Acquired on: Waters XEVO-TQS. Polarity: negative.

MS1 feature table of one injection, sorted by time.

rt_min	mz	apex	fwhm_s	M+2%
2.02	172.468	3.5e6	32	-
2.02	168.627	3.4e6	21	-
2.02	165.170	3.3e6	58	-
2.02	136.424	2.9e6	29	-
2.02	174.645	2.8e6	16	-
2.02	168.755	2.5e6	32	-
2.02	168.691	2.2e6	21	-
2.06	162.545	1.0e7	24	-
2.06	161.008	9.7e6	26	-
2.06	162.481	9.1e6	24	-
2.06	162.417	8.6e6	24	-
2.06	163.121	8.2e6	24	-
2.06	162.353	7.5e6	24	-
2.06	164.722	7.2e6	21	-
2.06	256.078	6.0e6	37	-
2.06	163.185	5.5e6	26	-
2.06	164.401	4.6e6	21	-
2.06	258.063	4.5e6	32	-
2.06	256.142	4.2e6	29	-
2.06	164.337	3.2e6	26	-
2.06	160.240	3.0e6	24	-
2.06	170.804	2.9e6	58	-
2.11	255.758	6.6e6	26	-
2.11	255.886	6.3e6	32	-
2.11	257.551	5.8e6	26	-
2.11	257.871	5.3e6	32	-
2.11	257.231	4.5e6	18	-
2.11	401.843	2.1e6	13	-
2.11	219.907	2.1e6	13	-
2.15	161.072	1.0e7	32	-
2.15	255.630	9.2e6	21	-
2.15	255.950	7.2e6	42	-
2.15	257.487	7.1e6	29	-
2.15	257.679	7.1e6	26	-
2.15	255.822	7.0e6	32	-
2.15	257.743	6.3e6	32	-
2.15	257.615	5.9e6	26	-
2.15	257.935	5.5e6	24	-
2.15	209.792	4.9e6	13	-
2.15	210.048	4.6e6	11	-
2.15	209.920	4.5e6	13	-
2.15	209.984	4.0e6	11	-
2.15	259.535	3.5e6	16	-
2.15	259.599	3.3e6	13	-
2.15	402.227	3.3e6	16	-
2.15	210.176	2.8e6	13	-
2.15	257.167	2.6e6	21	-
2.15	430.009	2.0e6	29	-
2.15	402.291	1.8e6	34	-
2.15	179.511	1.6e6	11	-
2.15	210.240	1.6e6	16	-
2.20	256.014	6.8e6	24	-
2.20	257.807	6.6e6	18	-
2.20	257.999	5.6e6	26	-
2.20	182.840	5.2e6	16	-
2.20	182.904	5.0e6	16	-
2.20	182.776	4.3e6	13	-
2.20	209.856	4.1e6	13	-
2.20	209.536	3.5e6	8	-
2.20	183.096	3.3e6	13	-
2.20	259.407	3.2e6	13	-
2.20	183.160	2.8e6	16	-
2.20	401.907	2.8e6	29	-
2.20	209.600	2.4e6	11	-
2.20	259.279	1.8e6	16	-
2.20	219.779	1.7e6	11	-
2.20	219.715	1.7e6	13	-
2.24	182.968	5.8e6	13	-
2.24	183.032	5.4e6	11	-
2.24	257.423	5.4e6	29	-
2.24	182.712	4.8e6	18	-
2.24	257.295	4.4e6	29	-
2.24	182.648	3.6e6	11	-
2.24	259.727	3.3e6	18	-
2.24	173.044	2.8e6	13	-
2.24	430.329	2.7e6	32	-
2.24	258.191	2.6e6	29	-
2.24	182.456	2.6e6	11	-
2.24	216.514	2.6e6	24	-
2.24	259.471	2.5e6	16	-
2.24	259.343	2.3e6	16	-
2.24	260.047	2.0e6	29	-
2.24	184.696	1.5e6	13	-
2.28	182.584	4.2e6	11	-
2.28	184.952	3.4e6	13	-
2.28	182.520	2.9e6	11	-
2.28	403.956	2.4e6	21	-
2.28	259.791	2.4e6	16	-
2.28	157.743	2.3e6	18	-
2.28	93.144	2.0e6	29	-
2.28	284.054	2.0e6	21	-
2.28	157.935	1.7e6	16	-
2.28	259.919	1.5e6	18	-
2.28	132.582	1.4e6	13	-
2.33	257.359	5.3e6	21	-
2.33	258.959	3.9e6	18	-
2.33	258.447	3.3e6	13	-
2.33	258.511	3.3e6	26	-
2.33	259.023	2.9e6	11	-
2.33	403.892	2.6e6	16	-
2.33	258.831	2.5e6	26	-
2.33	258.383	2.4e6	21	-
2.33	182.391	2.1e6	16	-
2.33	258.767	2.1e6	21	-
2.33	259.087	1.8e6	18	-
2.33	259.151	1.7e6	26	-
2.37	432.314	1.4e6	13	-
2.42	402.355	1.6e6	16	-
2.42	402.483	1.5e6	21	-
2.42	404.468	1.2e6	21	-
2.46	402.099	2.6e6	34	-
2.46	429.881	2.3e6	18	-
2.46	404.276	2.2e6	26	-
2.46	402.035	1.9e6	29	-
2.46	404.084	1.9e6	24	-
2.46	430.393	1.7e6	24	-
2.46	403.764	1.3e6	16	-
2.50	199.101	6.3e6	18	-
2.50	198.909	6.0e6	24	-
2.50	198.781	6.0e6	11	-
2.50	199.165	4.8e6	11	-
2.50	198.973	4.8e6	13	-
2.50	198.845	4.6e6	8	-
2.50	198.717	4.5e6	18	-
2.50	198.653	3.9e6	16	-
2.50	402.163	2.6e6	29	-
2.50	401.715	2.3e6	26	-
2.50	430.137	2.2e6	21	-
2.50	401.779	2.1e6	26	-
2.50	198.589	2.1e6	13	-
2.50	431.802	1.3e6	13	-
2.50	430.714	1.3e6	11	-
2.55	401.971	4.4e6	32	-
2.55	429.753	1.6e6	11	-
2.59	252.813	2.6e6	53	-
2.64	162.993	8.7e6	13	-
2.64	162.417	8.2e6	13	-
2.64	162.289	5.7e6	11	-
2.64	164.529	4.3e6	13	-
2.68	184.568	1.0e7	11	-
2.68	161.072	9.1e6	18	-
2.68	162.865	9.0e6	13	-
2.68	134.759	8.9e6	16	-
2.68	134.631	8.7e6	13	-
2.68	160.816	8.6e6	18	-
2.68	160.624	8.5e6	13	-
2.68	135.015	8.4e6	11	-
2.68	160.688	8.2e6	18	-
2.68	134.951	8.0e6	16	-
2.68	184.440	7.9e6	8	-
2.68	160.944	7.6e6	21	-
2.68	134.887	7.6e6	13	-
2.68	155.694	7.5e6	16	-
2.68	134.823	7.3e6	16	-
2.68	185.080	7.3e6	11	-
2.68	182.327	7.3e6	11	-
2.68	163.057	7.2e6	13	-
2.68	160.560	7.2e6	21	-
2.68	134.695	7.0e6	16	-
2.68	155.566	6.9e6	11	-
2.68	155.823	6.5e6	8	-
2.68	134.503	6.2e6	16	-
2.68	135.079	6.2e6	13	-
2.68	161.008	6.1e6	18	-
2.68	157.999	6.0e6	13	-
2.68	157.871	5.8e6	13	-
2.68	155.758	5.5e6	11	-
2.68	160.432	5.5e6	18	-
2.68	155.887	5.4e6	11	-
2.68	160.368	5.0e6	16	-
2.68	134.375	5.0e6	13	-
2.68	155.951	4.5e6	13	-
2.68	156.015	4.4e6	13	-
2.68	134.439	4.3e6	21	-
2.68	164.658	4.3e6	21	-
2.68	156.143	4.3e6	13	-
2.68	164.593	4.3e6	11	-
2.68	201.726	4.1e6	26	-
2.68	136.936	3.9e6	13	-
2.68	156.079	3.6e6	11	-
2.68	136.552	3.3e6	29	-
2.68	136.680	3.0e6	21	-
2.68	136.744	3.0e6	11	-
2.68	137.064	2.5e6	16	-
2.68	136.040	2.0e6	18	-
2.68	195.132	1.9e6	18	-
2.72	184.952	9.9e6	11	-
2.72	184.824	9.7e6	11	-
2.72	199.485	9.4e6	18	-
2.72	195.260	8.9e6	18	-
2.72	211.905	8.9e6	11	-
2.72	210.945	8.8e6	13	-
2.72	199.997	8.7e6	18	-
2.72	184.504	8.5e6	11	-
2.72	198.141	8.3e6	24	-
2.72	211.969	8.1e6	11	-
2.72	211.009	7.9e6	16	-
2.72	183.288	7.8e6	11	-
2.72	210.817	7.4e6	11	-
2.72	210.881	7.2e6	13	-
2.72	185.016	7.1e6	11	-
2.72	196.156	6.9e6	16	-
2.72	199.357	6.8e6	21	-
2.72	211.073	6.7e6	13	-
2.72	210.753	6.3e6	11	-
2.72	185.144	6.0e6	11	-
2.72	211.201	6.0e6	16	-
2.72	211.521	5.7e6	11	-
2.72	153.902	4.3e6	16	-
2.72	198.205	4.3e6	21	-
2.72	136.872	4.3e6	13	-
2.72	478.467	4.1e6	105	-
2.72	200.125	3.9e6	21	-
2.72	195.196	3.8e6	18	-
2.72	153.966	3.6e6	11	-
2.72	153.838	3.5e6	16	-
2.72	153.774	3.5e6	13	-
2.72	201.854	3.5e6	34	-
2.72	185.272	3.4e6	13	-
2.72	153.646	3.4e6	13	-
2.72	451.134	3.1e6	32	-
2.72	158.768	2.2e6	32	-
2.72	153.582	2.0e6	11	-
2.72	155.310	1.4e6	26	-
2.72	135.719	1.4e6	29	-
2.77	199.677	9.8e6	18	-
2.77	199.421	9.4e6	18	-
2.77	211.777	8.0e6	11	-
2.77	200.061	7.9e6	18	-
2.77	210.433	6.9e6	11	-
2.77	199.293	6.5e6	29	-
2.77	211.137	5.9e6	13	-
2.77	197.180	5.5e6	18	-
2.77	478.275	4.9e6	50	-
2.77	179.895	3.5e6	16	-
2.77	116.833	3.4e6	32	-
2.77	172.980	3.3e6	47	-
2.77	202.110	3.0e6	18	-
2.77	179.959	2.6e6	42	-
2.77	151.405	2.1e6	45	-
2.77	169.075	1.8e6	53	-
2.77	282.582	1.4e6	37	-
2.81	283.414	6.7e6	76	-
2.81	478.147	6.1e6	26	-
2.81	282.902	5.9e6	124	-
2.81	201.918	4.7e6	26	-
2.81	259.599	4.3e6	18	-
2.81	259.535	4.0e6	13	-
2.81	196.220	3.8e6	16	-
2.81	201.278	3.8e6	53	-
2.81	259.407	3.8e6	21	-
2.81	180.023	3.3e6	34	-
2.81	173.044	3.3e6	47	-
2.81	219.523	3.3e6	16	-
2.81	173.108	3.3e6	18	-
2.81	259.279	3.2e6	21	-
2.81	179.511	3.0e6	71	-
2.81	201.598	2.6e6	18	-
2.81	179.639	2.3e6	32	-
2.86	255.566	1.0e7	18	-
2.86	255.758	1.0e7	18	-
2.86	257.615	9.7e6	16	-
2.86	255.950	9.0e6	13	-
2.86	257.487	8.6e6	13	-
2.86	255.630	8.6e6	24	-
2.86	257.679	8.6e6	16	-
2.86	255.694	8.2e6	18	-
2.86	256.014	8.1e6	13	-
2.86	257.359	7.9e6	13	-
2.86	255.118	7.9e6	34	-
2.86	257.999	7.6e6	13	-
2.86	257.935	7.4e6	13	-
2.86	258.063	7.3e6	13	-
2.86	256.078	6.2e6	29	-
2.86	256.206	4.9e6	24	-
2.86	258.127	4.2e6	18	-
2.86	150.637	4.2e6	61	-
2.86	259.791	4.0e6	16	-
2.86	478.531	3.9e6	32	-
2.86	151.149	3.8e6	126	-
2.86	219.651	3.8e6	13	-
2.86	172.660	3.6e6	53	-
2.86	201.662	3.5e6	16	-
2.86	201.406	3.5e6	34	-
2.86	259.727	3.3e6	21	-
2.86	259.663	3.3e6	11	-
2.86	202.046	3.2e6	24	-
2.86	174.837	3.1e6	29	-
2.86	140.457	2.5e6	58	-
2.86	451.390	2.4e6	40	-
2.86	258.191	2.3e6	16	-
2.86	153.390	2.3e6	16	-
2.86	283.670	2.3e6	95	-
2.86	256.270	2.2e6	29	-
2.86	261.776	2.0e6	21	-
2.86	256.462	1.8e6	37	-
2.86	498.439	1.7e6	21	-
2.86	451.646	1.3e6	18	-
2.90	257.295	9.8e6	13	-
2.90	255.886	9.4e6	18	-
2.90	257.423	9.3e6	13	-
2.90	255.182	9.1e6	95	-
2.90	257.807	8.8e6	18	-
2.90	257.871	7.7e6	21	-
2.90	179.382	7.3e6	50	-
2.90	257.231	7.0e6	21	-
2.90	150.829	6.3e6	76	-
2.90	256.142	5.8e6	21	-
2.90	260.047	4.4e6	8	-
2.90	170.740	4.3e6	34	-
2.90	170.548	4.2e6	47	-
2.90	219.779	4.1e6	13	-
2.90	201.982	4.0e6	32	-
2.90	261.456	3.6e6	11	-
2.90	200.189	3.4e6	24	-
2.90	261.840	3.3e6	16	-
2.90	168.819	3.3e6	50	-
2.90	259.919	3.2e6	21	-
2.90	283.606	3.1e6	37	-
2.90	174.581	3.0e6	34	-
2.90	219.843	3.0e6	16	-
2.90	219.715	3.0e6	16	-
2.90	261.968	3.0e6	16	-
2.90	260.111	2.9e6	16	-
2.90	174.901	2.7e6	61	-
2.90	174.709	2.7e6	45	-
2.90	201.790	2.5e6	26	-
2.90	200.509	2.4e6	42	-
2.90	219.907	2.4e6	16	-
2.90	261.712	2.3e6	16	-
2.90	263.953	2.2e6	13	-
2.90	169.139	2.0e6	32	-
2.94	283.286	6.3e6	71	-
2.94	150.701	5.6e6	47	-
2.94	170.996	3.6e6	53	-
2.94	179.703	2.1e6	71	-
2.94	219.331	1.8e6	16	-
2.94	451.518	1.6e6	26	-
2.94	479.235	1.6e6	18	-
2.94	367.532	1.6e6	16	-
2.99	150.765	4.3e6	53	-
2.99	478.659	3.8e6	45	-
2.99	172.532	3.4e6	45	-
2.99	151.341	3.1e6	29	-
2.99	180.087	3.0e6	63	-
2.99	180.151	2.7e6	29	-
2.99	172.276	2.2e6	34	-
2.99	137.192	2.2e6	24	-
2.99	479.427	1.8e6	69	-
3.03	178.614	9.2e6	113	-
3.03	140.713	4.5e6	58	-
3.03	170.932	4.4e6	34	-
3.03	179.447	4.1e6	87	-
3.03	170.868	3.8e6	34	-
3.03	283.542	3.6e6	42	-
3.03	170.291	2.2e6	21	-
3.03	498.631	1.5e6	47	-
3.08	170.612	5.2e6	29	-
3.08	151.213	4.7e6	55	-
3.08	151.277	4.6e6	40	-
3.08	170.419	4.0e6	26	-
3.08	170.804	3.4e6	47	-
3.08	171.060	3.3e6	45	-
3.08	146.539	2.6e6	26	-
3.08	253.454	2.1e6	42	-
3.08	479.555	1.7e6	26	-
3.08	59.979	1.7e6	26	-
3.08	168.371	1.6e6	26	-
3.08	174.389	1.5e6	32	-
3.08	156.655	1.3e6	16	-
3.12	141.161	6.1e6	50	-
3.12	140.905	5.6e6	53	-
3.12	200.894	5.4e6	34	-
3.12	172.724	3.5e6	55	-
3.12	170.484	3.2e6	37	-
3.12	168.627	2.9e6	29	-
3.12	168.883	2.7e6	50	-
3.12	168.435	2.2e6	45	-
3.12	256.398	1.6e6	50	-
3.12	165.362	1.5e6	18	-
3.12	220.740	1.2e6	16	-
3.16	151.021	6.5e6	50	-
3.16	141.097	5.8e6	47	-
3.16	141.033	5.7e6	55	-
3.16	178.486	5.7e6	121	-
3.16	140.841	5.4e6	58	-
3.16	201.214	4.9e6	34	-
3.16	200.637	3.9e6	45	-
3.16	170.355	3.6e6	24	-
3.16	180.279	2.4e6	50	-
3.16	283.734	2.0e6	103	-
3.16	498.951	1.8e6	79	-
3.16	124.003	1.6e6	45	-
3.16	217.923	1.5e6	32	-
3.16	283.990	1.5e6	24	-
3.16	147.179	1.4e6	26	-
3.16	203.006	1.3e6	21	-
3.16	175.221	1.2e6	21	-
3.16	117.153	1.1e6	13	-
3.21	172.852	3.8e6	47	-
